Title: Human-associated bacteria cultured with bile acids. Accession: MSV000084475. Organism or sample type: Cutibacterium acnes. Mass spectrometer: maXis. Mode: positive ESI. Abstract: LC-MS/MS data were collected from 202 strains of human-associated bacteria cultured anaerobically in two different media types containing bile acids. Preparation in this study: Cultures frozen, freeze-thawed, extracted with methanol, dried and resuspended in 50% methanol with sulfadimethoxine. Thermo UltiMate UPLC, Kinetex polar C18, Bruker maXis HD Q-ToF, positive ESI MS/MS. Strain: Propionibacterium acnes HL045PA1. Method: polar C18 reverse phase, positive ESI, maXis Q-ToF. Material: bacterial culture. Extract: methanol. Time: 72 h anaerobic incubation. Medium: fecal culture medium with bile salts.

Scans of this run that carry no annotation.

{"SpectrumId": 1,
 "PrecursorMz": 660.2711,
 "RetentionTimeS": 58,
 "mz": [86.0975, 115.0384, 152.0602, 171.0729, 200.1293, 218.1393, 219.1409, 228.1188, 229.0703, 246.1339, 247.1375, 264.1366, 332.1670, 378.1752, 396.1833, 510.2175, 596.2484, 642.2695],
 "abundance": [8, 18, 9, 7, 24, 12, 6, 10, 7, 100, 12, 8, 6, 22, 9, 7, 7, 6]}

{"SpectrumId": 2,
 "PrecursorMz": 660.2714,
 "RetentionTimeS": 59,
 "mz": [85.0279, 97.0282, 112.0453, 115.0419, 131.0564, 152.0560, 171.0761, 200.1303, 201.1306, 218.1392, 219.1459, 228.1268, 229.0672, 246.1340, 247.1390, 264.1447, 332.1621, 378.1734],
 "abundance": [4, 9, 3, 10, 4, 4, 5, 14, 3, 17, 4, 8, 4, 100, 14, 9, 6, 4]}

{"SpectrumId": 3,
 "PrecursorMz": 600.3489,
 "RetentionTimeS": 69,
 "mz": [112.0457, 170.0832, 182.0907, 199.1171, 204.0627, 242.1066, 288.0935, 302.1342, 310.1895, 325.1592, 327.2115, 336.1783, 337.1796, 426.1737, 426.6575, 501.2078, 578.7787, 600.3463],
 "abundance": [20, 14, 21, 19, 15, 12, 12, 14, 12, 13, 16, 13, 15, 15, 13, 13, 14, 100]}

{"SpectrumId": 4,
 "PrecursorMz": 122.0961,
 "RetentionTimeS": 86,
 "mz": [76.0565, 77.0381, 79.0549, 80.0572, 95.0498, 96.9962, 98.9888, 99.9457, 103.0539, 104.0601, 105.0450, 105.0699, 106.0743, 119.0774],
 "abundance": [3, 23, 32, 6, 10, 14, 5, 4, 52, 22, 14, 100, 15, 4]}

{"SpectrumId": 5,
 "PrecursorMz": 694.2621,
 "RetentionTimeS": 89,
 "mz": [217.0677, 234.1195, 243.1210, 275.1370, 280.1198, 281.1201, 298.1336, 302.1108, 359.2794, 380.1898, 394.9745, 487.7219, 503.5354, 540.0643, 544.7011, 560.1111, 594.9662, 618.8563],
 "abundance": [12, 23, 18, 14, 100, 18, 13, 13, 17, 13, 13, 17, 12, 16, 15, 11, 12, 13]}

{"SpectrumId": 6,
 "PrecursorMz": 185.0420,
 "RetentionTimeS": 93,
 "mz": [77.0397, 84.9587, 89.9394, 90.9462, 91.0524, 97.9695, 98.9368, 105.9372, 108.0672, 112.9574, 113.9639, 116.9261, 118.9417, 124.0744, 129.0471, 140.9781, 141.9610, 153.9546],
 "abundance": [9, 11, 10, 11, 9, 100, 10, 12, 31, 22, 24, 15, 11, 10, 13, 14, 11, 14]}

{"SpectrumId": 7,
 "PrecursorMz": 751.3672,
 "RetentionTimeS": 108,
 "mz": [103.0399, 130.1600, 155.0791, 275.1543, 283.0984, 301.1881, 331.1932, 352.1610, 353.1722, 363.1069, 380.1441, 435.4803, 451.1898, 455.9936, 469.2744, 547.1246, 581.1184, 751.3743],
 "abundance": [12, 14, 12, 12, 18, 30, 16, 13, 12, 12, 16, 13, 25, 15, 23, 16, 13, 100]}

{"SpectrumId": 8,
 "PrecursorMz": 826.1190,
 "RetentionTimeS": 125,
 "mz": [188.0721, 189.0733, 205.0919, 218.1466, 262.1072, 325.1664, 358.0960, 395.9615, 403.1683, 441.4579, 502.2059, 520.0748, 539.9984, 543.9446, 622.0316, 623.0300, 625.0291, 627.7913],
 "abundance": [13, 8, 13, 5, 5, 3, 3, 4, 4, 5, 4, 4, 4, 5, 100, 9, 4, 5]}

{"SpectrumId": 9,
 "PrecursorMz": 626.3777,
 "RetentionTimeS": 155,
 "mz": [84.0820, 129.1017, 130.1036, 212.1395, 230.1523, 256.1642, 311.2083, 329.2164, 330.2235, 341.2548, 369.2458, 405.7317, 414.3109, 442.3029, 550.3372, 623.0319, 624.0329, 626.3775],
 "abundance": [12, 100, 12, 18, 79, 29, 29, 90, 27, 15, 25, 13, 15, 36, 12, 72, 14, 34]}

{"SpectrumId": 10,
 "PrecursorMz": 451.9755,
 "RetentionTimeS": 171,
 "mz": [120.0804, 136.0770, 168.0835, 173.1285, 193.1162, 201.1244, 244.0918, 261.1295, 263.1327, 298.1762, 300.1948, 301.1923, 309.1355, 357.1516, 357.6607, 398.6873, 414.1975, 421.1520],
 "abundance": [100, 57, 23, 68, 23, 95, 24, 23, 29, 37, 56, 27, 23, 41, 50, 24, 28, 23]}

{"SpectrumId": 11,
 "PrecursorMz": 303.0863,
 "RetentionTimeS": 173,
 "mz": [86.0949, 124.0753, 145.0290, 149.0664, 153.0180, 153.0565, 171.0245, 171.8666, 177.0555, 178.0591, 198.9544, 206.0856, 212.1078, 237.0736, 256.0957, 271.1686, 301.1262, 303.0840],
 "abundance": [15, 8, 20, 14, 100, 11, 14, 8, 75, 21, 10, 10, 21, 11, 9, 9, 10, 26]}

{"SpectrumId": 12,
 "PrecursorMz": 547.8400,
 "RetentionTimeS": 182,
 "mz": [86.0976, 118.0871, 120.0820, 183.1527, 231.1714, 263.1388, 302.1503, 313.6924, 324.2235, 362.7224, 374.1782, 376.2148, 376.7156, 377.2153, 399.7124, 432.7588, 433.2560, 547.8440],
 "abundance": [46, 14, 36, 26, 33, 18, 29, 29, 17, 27, 13, 100, 43, 33, 16, 26, 14, 17]}

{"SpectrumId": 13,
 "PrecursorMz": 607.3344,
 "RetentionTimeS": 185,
 "mz": [133.0620, 136.0751, 137.0800, 155.0835, 183.1490, 185.1651, 213.0886, 213.1615, 217.1312, 230.1131, 231.1160, 252.1331, 261.1237, 337.2229, 365.2175, 399.2024, 478.2970, 594.3251],
 "abundance": [4, 11, 5, 6, 11, 16, 5, 13, 6, 100, 10, 5, 7, 19, 17, 5, 4, 10]}

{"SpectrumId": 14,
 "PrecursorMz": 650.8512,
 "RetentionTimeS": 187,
 "mz": [136.0764, 173.1311, 201.1237, 213.0882, 217.1358, 230.1135, 231.1169, 245.1281, 300.1923, 301.1966, 337.2224, 338.2261, 365.2162, 399.2005, 581.3524, 594.3277, 595.3237, 609.3439],
 "abundance": [6, 11, 23, 10, 7, 100, 12, 6, 29, 7, 26, 6, 28, 9, 8, 15, 6, 7]}

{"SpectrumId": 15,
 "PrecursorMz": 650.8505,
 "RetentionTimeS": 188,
 "mz": [86.0962, 136.0750, 155.0811, 173.1276, 183.1489, 201.1237, 213.0871, 230.1126, 231.1176, 300.1931, 337.2244, 338.2264, 365.2216, 399.2020, 435.2570, 463.2557, 594.3228, 609.3373],
 "abundance": [4, 4, 9, 7, 8, 26, 13, 100, 13, 30, 17, 7, 20, 5, 5, 6, 13, 12]}

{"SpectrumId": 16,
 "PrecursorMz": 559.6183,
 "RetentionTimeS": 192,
 "mz": [86.0969, 136.0739, 147.0728, 185.1648, 186.1693, 200.1430, 213.1572, 214.1595, 217.1293, 337.1581, 337.2327, 498.2156, 506.7376, 520.7225, 529.2540, 529.9314, 539.7613, 551.7768],
 "abundance": [81, 100, 22, 100, 18, 16, 29, 23, 44, 23, 21, 16, 16, 18, 23, 16, 18, 19]}

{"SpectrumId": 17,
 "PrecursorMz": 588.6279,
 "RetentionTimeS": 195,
 "mz": [130.0490, 136.0736, 137.0816, 147.0784, 173.1287, 174.1320, 201.1244, 202.1245, 217.1323, 218.1386, 227.1059, 235.1418, 244.1296, 300.1925, 459.2126, 529.7588, 539.7394, 541.2882],
 "abundance": [9, 22, 5, 6, 100, 7, 42, 5, 7, 7, 6, 8, 32, 10, 6, 10, 5, 6]}

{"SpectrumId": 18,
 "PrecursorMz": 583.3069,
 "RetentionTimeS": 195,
 "mz": [86.0975, 120.0825, 136.0757, 155.0823, 173.1304, 183.1525, 201.1211, 217.1340, 218.1370, 235.1446, 244.1282, 261.1253, 263.1440, 300.1910, 337.2296, 412.2213, 521.2647, 521.7644],
 "abundance": [38, 28, 30, 22, 100, 29, 68, 54, 24, 23, 62, 25, 25, 33, 25, 19, 38, 21]}

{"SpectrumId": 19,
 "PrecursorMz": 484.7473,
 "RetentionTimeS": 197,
 "mz": [112.0495, 142.0703, 159.0918, 160.0959, 169.1662, 187.0904, 229.1562, 282.1109, 315.1448, 316.1602, 317.1505, 327.1178, 330.0501, 341.2144, 350.1424, 351.1617, 381.3281, 468.1850],
 "abundance": [15, 16, 97, 17, 15, 20, 100, 16, 30, 19, 14, 24, 15, 15, 21, 18, 14, 17]}

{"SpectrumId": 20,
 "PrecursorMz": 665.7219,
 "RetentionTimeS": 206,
 "mz": [84.0432, 86.0965, 118.0900, 120.0791, 136.0751, 197.1284, 211.1452, 230.1137, 231.1711, 249.1581, 258.1117, 277.1518, 310.2094, 341.2036, 405.2124, 421.1639, 534.2510, 654.3737],
 "abundance": [38, 50, 29, 27, 59, 21, 23, 26, 100, 62, 56, 29, 21, 21, 58, 31, 72, 21]}

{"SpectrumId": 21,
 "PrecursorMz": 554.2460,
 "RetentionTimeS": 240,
 "mz": [143.1185, 183.1129, 234.1293, 271.0999, 294.8861, 374.1153, 447.5272, 462.9762, 465.2617, 484.2488, 493.2033, 498.1920, 510.3095, 518.2164, 536.2385, 537.2292, 541.2212, 554.2483],
 "abundance": [2, 2, 2, 2, 3, 2, 2, 2, 4, 6, 2, 2, 2, 2, 22, 5, 2, 100]}

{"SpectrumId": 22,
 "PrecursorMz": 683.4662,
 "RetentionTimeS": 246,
 "mz": [120.0844, 164.1120, 195.0605, 201.1263, 208.8894, 243.1357, 266.1907, 308.7056, 311.1363, 353.2287, 371.6995, 375.2045, 415.1617, 494.2765, 550.3202, 565.1143, 622.9860, 647.8978],
 "abundance": [17, 8, 8, 9, 9, 9, 12, 13, 10, 100, 8, 8, 9, 11, 14, 9, 12, 12]}

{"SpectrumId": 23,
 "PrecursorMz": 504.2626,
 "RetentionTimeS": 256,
 "mz": [130.0671, 140.0695, 169.0996, 216.9014, 220.9067, 240.1735, 245.0769, 274.9117, 319.0152, 356.0625, 369.0468, 404.2721, 434.2259, 449.0130, 483.2372, 486.2466, 488.2358, 504.2634],
 "abundance": [7, 7, 8, 9, 5, 9, 6, 9, 5, 6, 6, 7, 6, 6, 8, 47, 6, 100]}

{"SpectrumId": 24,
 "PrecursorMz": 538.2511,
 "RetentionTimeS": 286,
 "mz": [104.1045, 136.0615, 157.0044, 159.0674, 184.0772, 222.9344, 252.8895, 281.7893, 334.8480, 341.0478, 365.1695, 413.2397, 502.2325, 518.3359, 519.2409, 520.2355, 524.2374, 538.2507],
 "abundance": [13, 7, 7, 7, 16, 7, 7, 7, 7, 8, 6, 7, 13, 8, 6, 22, 7, 100]}

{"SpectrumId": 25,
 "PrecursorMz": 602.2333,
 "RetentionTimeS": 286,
 "mz": [80.9512, 112.0873, 186.1219, 244.1241, 251.1277, 331.1517, 348.8805, 387.1627, 397.2297, 406.8569, 424.9247, 530.2887, 537.1633, 539.2630, 544.2654, 545.2279, 545.2785, 557.2828],
 "abundance": [15, 11, 11, 15, 11, 12, 13, 9, 11, 9, 13, 13, 13, 25, 100, 10, 48, 10]}

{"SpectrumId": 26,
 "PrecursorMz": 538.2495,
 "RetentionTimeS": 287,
 "mz": [80.9461, 86.9804, 104.1081, 125.0190, 184.0700, 242.8653, 262.9225, 340.9531, 418.7818, 450.7755, 485.5320, 498.8338, 502.2210, 503.2162, 520.2346, 521.2551, 522.2794, 538.2475],
 "abundance": [12, 9, 17, 10, 14, 11, 7, 9, 9, 8, 16, 8, 37, 13, 46, 14, 7, 100]}

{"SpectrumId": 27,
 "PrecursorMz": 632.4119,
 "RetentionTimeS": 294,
 "mz": [245.1533, 337.2526, 355.2642, 356.2652, 373.2736, 374.2771, 419.7657, 428.7717, 431.2737, 437.2758, 447.2419, 448.2463, 465.2528, 466.2556, 483.2630],
 "abundance": [5, 5, 100, 29, 19, 8, 3, 3, 12, 3, 17, 4, 26, 8, 8]}

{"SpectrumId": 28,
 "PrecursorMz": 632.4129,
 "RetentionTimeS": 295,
 "mz": [355.2632, 356.2656, 357.2687, 373.2738, 374.2768, 410.2548, 431.2753, 432.2794, 447.2437, 448.2474, 465.2526, 466.2551, 483.2552],
 "abundance": [100, 19, 5, 20, 8, 5, 30, 7, 10, 6, 22, 5, 6]}

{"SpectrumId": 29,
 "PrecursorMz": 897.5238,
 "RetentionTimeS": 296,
 "mz": [80.9489, 82.9450, 86.0936, 102.0582, 227.1055, 355.2679, 431.2769, 453.2603, 454.2619, 489.2373, 490.2385, 491.2357, 492.2380],
 "abundance": [7, 4, 4, 5, 5, 5, 15, 11, 4, 100, 15, 39, 8]}

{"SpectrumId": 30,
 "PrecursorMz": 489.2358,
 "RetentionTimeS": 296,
 "mz": [80.9476, 82.9458, 179.0353, 228.1540, 295.2501, 355.2629, 377.1246, 411.2202, 429.2377, 431.2784, 432.2836, 433.2319, 438.2373, 447.2409, 453.2591, 454.2673, 465.2469, 483.2620],
 "abundance": [82, 17, 13, 14, 12, 20, 12, 17, 29, 100, 32, 35, 15, 67, 54, 15, 37, 21]}

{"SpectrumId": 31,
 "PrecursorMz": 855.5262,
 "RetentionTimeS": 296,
 "mz": [84.0421, 86.0951, 119.0483, 120.0829, 246.1617, 424.2247, 447.1724, 447.2562, 448.2525, 465.2567, 466.2542, 483.2604, 528.6986, 625.8737, 753.5068, 800.8623, 809.3645, 855.5345],
 "abundance": [7, 7, 6, 10, 6, 6, 6, 23, 12, 52, 21, 18, 7, 6, 9, 11, 6, 100]}

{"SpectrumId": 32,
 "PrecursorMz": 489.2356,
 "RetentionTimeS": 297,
 "mz": [80.9482, 82.9453, 255.1751, 393.2119, 411.2165, 429.2308, 431.2752, 432.2794, 433.2409, 447.2434, 448.2441, 453.2581, 454.2711, 457.2483, 465.2491, 466.2498, 469.2393, 489.2297],
 "abundance": [100, 39, 11, 13, 18, 30, 52, 11, 25, 50, 23, 53, 16, 14, 48, 19, 11, 14]}

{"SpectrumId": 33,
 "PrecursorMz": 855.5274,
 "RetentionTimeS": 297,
 "mz": [169.1303, 278.1628, 356.2032, 356.2745, 414.2973, 433.2847, 447.2417, 448.2521, 449.2880, 451.3402, 453.2554, 465.2510, 466.2536, 483.2565, 521.2373, 575.3339, 688.1703, 855.5330],
 "abundance": [16, 11, 15, 12, 19, 14, 34, 15, 10, 10, 14, 93, 11, 28, 12, 10, 12, 100]}

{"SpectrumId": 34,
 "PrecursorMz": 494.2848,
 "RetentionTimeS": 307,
 "mz": [128.9506, 141.9916, 184.0788, 197.1311, 264.9091, 277.1201, 294.8817, 307.1473, 308.9196, 309.1443, 314.1425, 388.2757, 396.7416, 403.0080, 448.2712, 452.2406, 465.2553, 494.2853],
 "abundance": [12, 5, 11, 5, 4, 7, 6, 4, 4, 4, 4, 4, 4, 5, 7, 4, 7, 100]}

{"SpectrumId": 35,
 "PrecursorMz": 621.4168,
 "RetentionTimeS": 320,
 "mz": [123.9999, 243.9351, 287.9467, 316.9410, 331.9526, 374.9701, 411.9633, 413.9747, 455.9930, 457.9822, 475.9925, 477.9858, 478.9811, 480.8549, 540.0052, 541.0057, 558.0189, 621.4202],
 "abundance": [12, 9, 10, 10, 14, 8, 10, 8, 22, 11, 38, 36, 9, 9, 100, 14, 38, 22]}

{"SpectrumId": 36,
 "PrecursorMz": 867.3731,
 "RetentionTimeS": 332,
 "mz": [437.1978, 453.1679, 454.1718, 455.1646],
 "abundance": [8, 100, 16, 14]}

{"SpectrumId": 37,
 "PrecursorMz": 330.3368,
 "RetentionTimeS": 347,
 "mz": [80.9470, 88.0777, 101.9518, 102.0947, 106.0876, 107.0929, 114.1036, 173.0580, 197.1171, 227.1234, 228.9071, 237.9308, 253.0989, 265.1153, 283.1445, 286.1375, 312.3339, 330.3328],
 "abundance": [6, 15, 6, 7, 8, 6, 8, 7, 7, 6, 6, 6, 6, 8, 6, 6, 24, 100]}

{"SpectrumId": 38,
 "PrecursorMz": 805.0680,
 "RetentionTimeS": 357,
 "mz": [415.2821, 416.2857, 433.2928, 434.2960],
 "abundance": [100, 22, 17, 4]}

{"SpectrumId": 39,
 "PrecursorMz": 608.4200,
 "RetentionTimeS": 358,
 "mz": [195.1413, 215.1777, 229.1982, 243.2116, 339.2710, 357.2799, 358.2871, 359.2881, 394.7636, 403.2680, 412.2724, 431.2487, 432.2485, 449.2596, 450.2617, 467.2643, 468.2708],
 "abundance": [5, 3, 3, 3, 7, 100, 24, 6, 3, 4, 6, 18, 9, 24, 6, 14, 3]}

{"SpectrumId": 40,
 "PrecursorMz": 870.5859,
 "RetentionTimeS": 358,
 "mz": [82.9468, 216.0656, 227.0975, 337.2732, 338.2811, 417.2407, 418.2456, 437.2615, 438.2595, 460.2845, 461.2888, 473.2397, 474.2436, 475.2375, 475.2934, 476.2435, 478.2924, 479.2946],
 "abundance": [7, 13, 4, 96, 12, 6, 4, 10, 8, 28, 15, 10, 15, 23, 4, 15, 100, 26]}

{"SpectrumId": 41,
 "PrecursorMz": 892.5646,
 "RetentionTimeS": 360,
 "mz": [437.2714, 438.2694, 439.2149, 440.2272, 457.2316, 482.2549, 497.2195, 500.2760, 501.2809, 851.5351],
 "abundance": [5, 7, 4, 3, 26, 4, 4, 100, 19, 8]}

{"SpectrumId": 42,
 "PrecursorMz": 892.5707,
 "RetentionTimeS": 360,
 "mz": [245.0763, 358.2823, 437.2610, 438.2520, 439.2262, 457.2348, 458.2334, 459.2425, 461.2162, 481.7359, 500.2740, 501.2748, 502.2908, 503.2918, 845.5391, 846.5472, 851.5334, 852.5286],
 "abundance": [4, 4, 24, 4, 9, 53, 12, 5, 4, 4, 100, 35, 6, 5, 5, 4, 13, 6]}

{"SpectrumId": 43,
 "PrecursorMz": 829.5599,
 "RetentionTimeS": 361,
 "mz": [84.0726, 184.0736, 299.1304, 415.2798, 435.0697, 437.1971, 437.2643, 438.2675, 439.2703, 455.2705, 522.2520, 536.9938, 547.2465, 563.2142, 592.5716, 758.5241, 827.5349, 829.5714],
 "abundance": [3, 32, 3, 4, 4, 16, 100, 26, 8, 4, 4, 4, 4, 5, 3, 5, 7, 6]}

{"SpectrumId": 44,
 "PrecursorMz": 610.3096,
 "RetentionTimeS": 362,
 "mz": [104.1072, 105.1105, 146.9810, 174.0742, 293.9873, 337.2754, 369.2031, 426.2125, 437.2703, 439.2237, 461.2057, 462.2135, 467.2837, 483.2507, 484.2510, 485.2471, 542.3279, 543.3165],
 "abundance": [37, 7, 21, 4, 4, 10, 4, 4, 4, 7, 5, 4, 4, 100, 17, 10, 35, 12]}

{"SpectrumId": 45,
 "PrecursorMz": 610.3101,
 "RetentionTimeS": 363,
 "mz": [86.0978, 104.1075, 128.9509, 140.0639, 146.9815, 200.9509, 213.0155, 262.0858, 337.2779, 377.6902, 461.2047, 462.2079, 483.2477, 484.2518, 485.2516, 542.3201, 543.3270, 573.2528],
 "abundance": [7, 56, 7, 4, 9, 5, 5, 7, 8, 5, 5, 5, 100, 32, 7, 41, 16, 5]}

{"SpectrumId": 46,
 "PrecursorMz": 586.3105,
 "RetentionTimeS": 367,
 "mz": [81.0728, 125.0189, 137.1310, 146.9842, 151.0916, 176.0926, 276.9961, 313.2740, 314.2774, 314.8284, 410.8431, 429.0595, 459.2492, 460.2477, 477.2680, 483.2995, 518.3162, 532.3058],
 "abundance": [25, 11, 13, 24, 12, 39, 13, 100, 24, 11, 14, 12, 33, 22, 11, 12, 24, 12]}

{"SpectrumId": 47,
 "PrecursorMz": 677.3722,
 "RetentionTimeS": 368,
 "mz": [101.0748, 123.1171, 126.0578, 200.9535, 236.9258, 254.9200, 304.0474, 313.2705, 348.9958, 426.7741, 426.8480, 483.2516, 491.3863, 515.3234, 516.3214, 582.1235, 651.9424, 677.3698],
 "abundance": [6, 6, 6, 12, 6, 5, 8, 6, 7, 6, 7, 13, 6, 17, 6, 6, 6, 100]}

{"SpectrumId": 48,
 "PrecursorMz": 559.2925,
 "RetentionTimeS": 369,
 "mz": [83.0861, 98.9831, 109.0296, 120.9876, 122.0632, 155.0142, 172.9491, 184.0751, 226.9519, 229.1640, 280.9207, 299.2570, 300.2622, 301.2681, 304.9176, 306.9124, 392.2036, 461.2124],
 "abundance": [9, 15, 10, 8, 8, 7, 8, 8, 8, 10, 8, 100, 47, 8, 13, 8, 9, 9]}

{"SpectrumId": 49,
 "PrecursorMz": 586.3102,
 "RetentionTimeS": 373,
 "mz": [86.0975, 104.1068, 105.1109, 146.9835, 247.1756, 313.2678, 314.2798, 352.9516, 415.2163, 416.2219, 437.1974, 459.2475, 460.2500, 461.2684, 482.2477, 518.3233, 519.3237, 520.3254],
 "abundance": [5, 57, 5, 17, 3, 5, 4, 5, 3, 3, 5, 100, 39, 7, 3, 53, 20, 3]}

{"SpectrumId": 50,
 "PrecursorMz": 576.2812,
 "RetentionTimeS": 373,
 "mz": [104.1063, 105.1113, 146.9844, 162.9450, 313.2881, 415.2848, 417.2201, 437.1924, 459.1805, 459.2487, 460.2481, 478.2501, 518.3187, 518.8491, 519.3441, 552.2849, 570.2865, 574.4776],
 "abundance": [28, 10, 4, 5, 5, 3, 3, 8, 4, 100, 14, 5, 18, 3, 7, 4, 4, 4]}

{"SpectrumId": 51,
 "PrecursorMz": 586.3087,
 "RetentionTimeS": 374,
 "mz": [86.0976, 96.0932, 104.1069, 105.1109, 140.0689, 146.9814, 155.0859, 179.0684, 257.2437, 291.9702, 313.2740, 335.2478, 451.2669, 459.2490, 460.2519, 461.2633, 518.3235, 519.3207],
 "abundance": [4, 3, 49, 4, 4, 12, 3, 4, 3, 4, 7, 3, 3, 100, 16, 4, 57, 8]}

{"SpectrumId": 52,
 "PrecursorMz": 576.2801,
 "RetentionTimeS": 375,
 "mz": [98.9832, 104.1065, 146.9826, 226.9539, 233.1331, 313.2693, 339.1135, 451.0164, 456.0905, 459.1326, 459.2450, 460.2450, 475.2549, 518.3174, 521.3437, 550.2412, 574.4822, 574.7003],
 "abundance": [6, 26, 7, 6, 6, 9, 5, 6, 6, 6, 100, 12, 7, 24, 5, 5, 18, 6]}

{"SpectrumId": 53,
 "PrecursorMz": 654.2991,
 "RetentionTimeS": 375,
 "mz": [104.1063, 105.1063, 106.9640, 146.9779, 158.9647, 237.0249, 264.2709, 307.2290, 319.2292, 348.8906, 395.2661, 437.1988, 459.1003, 459.2490, 459.3412, 518.3327, 524.2580, 617.3627],
 "abundance": [11, 6, 6, 12, 7, 8, 19, 7, 6, 6, 7, 14, 9, 100, 6, 29, 7, 6]}

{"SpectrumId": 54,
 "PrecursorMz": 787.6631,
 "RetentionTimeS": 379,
 "mz": [98.9836, 104.1069, 121.1067, 124.9993, 184.0736, 185.0709, 310.9397, 339.2910, 381.3461, 454.2545, 459.2484, 518.3153, 519.3223, 525.2833, 604.5322, 618.2921, 654.6306, 761.9280],
 "abundance": [5, 6, 4, 7, 100, 12, 4, 4, 4, 4, 9, 10, 9, 4, 4, 5, 5, 4]}

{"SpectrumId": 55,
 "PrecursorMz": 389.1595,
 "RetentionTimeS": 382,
 "mz": [81.0386, 91.0558, 149.0266, 170.0936, 184.0727, 211.0259, 229.0372, 245.1496, 247.0455, 248.0422, 269.0504, 287.0549, 305.0611, 323.0774, 324.0805, 325.0689, 356.3165, 386.3091],
 "abundance": [10, 22, 12, 10, 10, 37, 62, 9, 100, 9, 18, 30, 31, 56, 9, 25, 9, 8]}

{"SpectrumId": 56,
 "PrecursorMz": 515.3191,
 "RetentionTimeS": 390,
 "mz": [86.0954, 104.1062, 128.9520, 146.9807, 184.0680, 264.1521, 311.3026, 313.2223, 313.2699, 314.2733, 320.1338, 452.4377, 459.1844, 459.2458, 460.2373, 460.2722, 483.3125, 515.3193],
 "abundance": [26, 53, 16, 41, 20, 9, 7, 9, 28, 8, 11, 8, 13, 100, 9, 8, 9, 75]}

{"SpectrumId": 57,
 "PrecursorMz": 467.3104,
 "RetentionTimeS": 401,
 "mz": [93.0731, 95.0870, 246.0312, 264.9315, 271.0033, 279.1562, 280.0227, 283.1624, 285.0380, 289.1596, 294.3136, 334.2418, 343.2143, 464.3012, 464.4277, 465.2064, 465.3893, 467.3096],
 "abundance": [15, 8, 11, 20, 8, 10, 8, 11, 8, 8, 8, 8, 9, 7, 23, 8, 13, 100]}

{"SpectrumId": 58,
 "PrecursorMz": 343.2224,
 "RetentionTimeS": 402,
 "mz": [140.0690, 210.1125, 341.2079, 343.2222],
 "abundance": [5, 8, 14, 100]}

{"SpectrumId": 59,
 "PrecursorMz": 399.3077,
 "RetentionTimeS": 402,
 "mz": [81.0565, 128.9559, 157.1031, 161.0230, 162.0966, 177.1638, 193.0775, 211.1659, 237.1104, 239.8833, 264.2625, 297.2512, 298.2738, 313.1815, 325.1709, 343.2255, 397.2944, 399.3084],
 "abundance": [8, 10, 5, 11, 8, 8, 8, 6, 8, 6, 10, 5, 7, 8, 5, 14, 6, 100]}

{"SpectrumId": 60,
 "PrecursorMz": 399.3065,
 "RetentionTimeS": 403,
 "mz": [79.0544, 82.0623, 83.0460, 111.0538, 159.0248, 161.1553, 264.1842, 264.2706, 296.2761, 298.2701, 299.2818, 360.2889, 378.3303, 397.2835, 399.3113],
 "abundance": [7, 6, 5, 6, 5, 3, 5, 8, 6, 7, 6, 3, 3, 8, 100]}

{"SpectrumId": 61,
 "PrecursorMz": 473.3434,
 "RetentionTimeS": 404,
 "mz": [148.1215, 165.0470, 173.0211, 175.1080, 184.8836, 191.1076, 200.9522, 213.0546, 251.0451, 300.1427, 331.2340, 344.2234, 408.2382, 437.2631, 470.2766, 470.3210, 471.3326, 473.3478],
 "abundance": [5, 5, 8, 5, 5, 6, 15, 11, 5, 5, 6, 8, 5, 5, 5, 5, 10, 100]}

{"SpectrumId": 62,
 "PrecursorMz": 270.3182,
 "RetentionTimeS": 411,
 "mz": [100.0731, 133.0718, 174.1273, 184.2041, 186.2208, 187.2271, 230.1441, 254.2383, 268.2926, 270.3152],
 "abundance": [3, 7, 3, 10, 21, 5, 3, 3, 5, 100]}

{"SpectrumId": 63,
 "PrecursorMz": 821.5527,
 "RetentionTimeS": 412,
 "mz": [86.0968, 184.0734, 185.0745, 226.9508, 642.5831, 753.5989, 766.5659, 767.5783, 821.5554],
 "abundance": [5, 100, 13, 4, 12, 3, 9, 5, 17]}

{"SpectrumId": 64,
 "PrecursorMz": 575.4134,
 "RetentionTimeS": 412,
 "mz": [90.9752, 162.0473, 201.9510, 219.2041, 232.9309, 264.2610, 317.2365, 323.2047, 325.0154, 326.2507, 346.7927, 371.1626, 400.4688, 411.0788, 437.2784, 439.2714, 453.0712, 575.4169],
 "abundance": [7, 7, 7, 7, 8, 10, 7, 9, 7, 10, 7, 7, 12, 8, 17, 9, 8, 100]}

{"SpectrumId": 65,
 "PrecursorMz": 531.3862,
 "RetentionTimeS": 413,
 "mz": [82.9468, 90.9752, 176.9975, 184.8861, 200.9532, 201.9528, 203.8984, 221.1115, 231.0601, 283.2494, 291.1970, 329.2103, 343.3050, 357.2224, 393.2638, 456.3244, 473.4543, 531.3870],
 "abundance": [6, 14, 7, 10, 7, 6, 7, 5, 5, 6, 5, 5, 6, 6, 8, 5, 5, 100]}

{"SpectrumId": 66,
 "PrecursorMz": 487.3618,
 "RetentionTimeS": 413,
 "mz": [80.9504, 85.1024, 90.9758, 147.0783, 158.9653, 171.0033, 184.8911, 190.9343, 216.9195, 226.9529, 252.1630, 256.2508, 281.3033, 294.3128, 394.9166, 445.3175, 485.1117, 487.3606],
 "abundance": [5, 5, 28, 5, 7, 5, 5, 4, 4, 4, 4, 4, 4, 4, 4, 4, 18, 100]}

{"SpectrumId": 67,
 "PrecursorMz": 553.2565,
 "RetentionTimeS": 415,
 "mz": [90.9759, 199.0921, 203.0593, 217.0576, 226.9433, 238.2489, 264.2695, 268.0701, 302.8607, 311.2859, 405.1331, 419.1841, 420.1848, 497.4008, 550.6347, 550.8566, 551.6285, 553.2554],
 "abundance": [2, 2, 2, 4, 3, 2, 4, 2, 2, 2, 3, 11, 5, 3, 10, 3, 4, 100]}

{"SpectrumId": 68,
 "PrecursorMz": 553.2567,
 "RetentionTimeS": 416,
 "mz": [90.9739, 124.0870, 135.1156, 138.0645, 164.0805, 207.0336, 248.8564, 252.2733, 264.2718, 311.1431, 376.8594, 419.1833, 437.2436, 550.3158, 550.6264, 551.3962, 551.6301, 553.2562],
 "abundance": [4, 2, 3, 3, 3, 3, 2, 4, 3, 3, 3, 7, 3, 3, 11, 3, 3, 100]}

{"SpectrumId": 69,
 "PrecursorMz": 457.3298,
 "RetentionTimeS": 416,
 "mz": [109.1018, 163.1095, 182.9613, 184.8900, 200.0905, 253.8665, 312.1557, 322.1558, 325.1147, 325.2167, 326.2094, 370.1761, 373.3093, 395.3877, 396.1243, 418.9959, 455.3277, 457.3333],
 "abundance": [7, 8, 11, 34, 6, 7, 8, 9, 6, 28, 7, 6, 7, 7, 7, 7, 17, 100]}

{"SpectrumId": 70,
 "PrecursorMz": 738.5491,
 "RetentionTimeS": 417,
 "mz": [79.0660, 146.9841, 184.0741, 185.0760, 187.0800, 203.1061, 264.2675, 317.2138, 457.3380, 484.3217, 537.4819, 691.5172, 735.4858, 735.5222, 735.5713, 735.6539, 736.5045, 738.5458],
 "abundance": [3, 7, 38, 11, 3, 2, 8, 3, 3, 3, 3, 4, 4, 9, 4, 3, 3, 100]}

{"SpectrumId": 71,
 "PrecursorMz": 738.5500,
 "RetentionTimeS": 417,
 "mz": [86.0959, 124.9988, 184.0735, 185.0748, 200.9509, 226.9483, 264.2718, 372.2380, 557.5125, 672.6204, 673.5127, 683.5029, 684.4716, 691.5186, 692.5088, 735.5089, 736.5307, 738.5499],
 "abundance": [3, 5, 46, 9, 3, 4, 4, 3, 3, 3, 3, 4, 3, 3, 4, 6, 6, 100]}

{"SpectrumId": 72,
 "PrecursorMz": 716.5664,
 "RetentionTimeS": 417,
 "mz": [83.0851, 174.9515, 184.0713, 200.9499, 252.2694, 264.2701, 265.2740, 282.2806, 310.9240, 320.8638, 506.4969, 518.4952, 519.5018, 520.5058, 536.5110, 579.5324, 698.5658, 713.4549],
 "abundance": [7, 13, 68, 14, 36, 100, 33, 20, 7, 7, 15, 41, 9, 13, 20, 8, 14, 7]}

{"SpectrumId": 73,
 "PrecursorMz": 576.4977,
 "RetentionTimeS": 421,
 "mz": [200.9499, 226.9465, 238.1552, 240.9582, 285.1864, 296.3328, 301.2077, 304.9756, 371.1700, 383.0490, 430.3968, 438.2061, 505.3820, 533.3957, 544.2771, 573.1250, 574.4276, 576.5010],
 "abundance": [23, 8, 9, 12, 9, 11, 8, 11, 9, 8, 8, 9, 9, 9, 8, 9, 8, 100]}
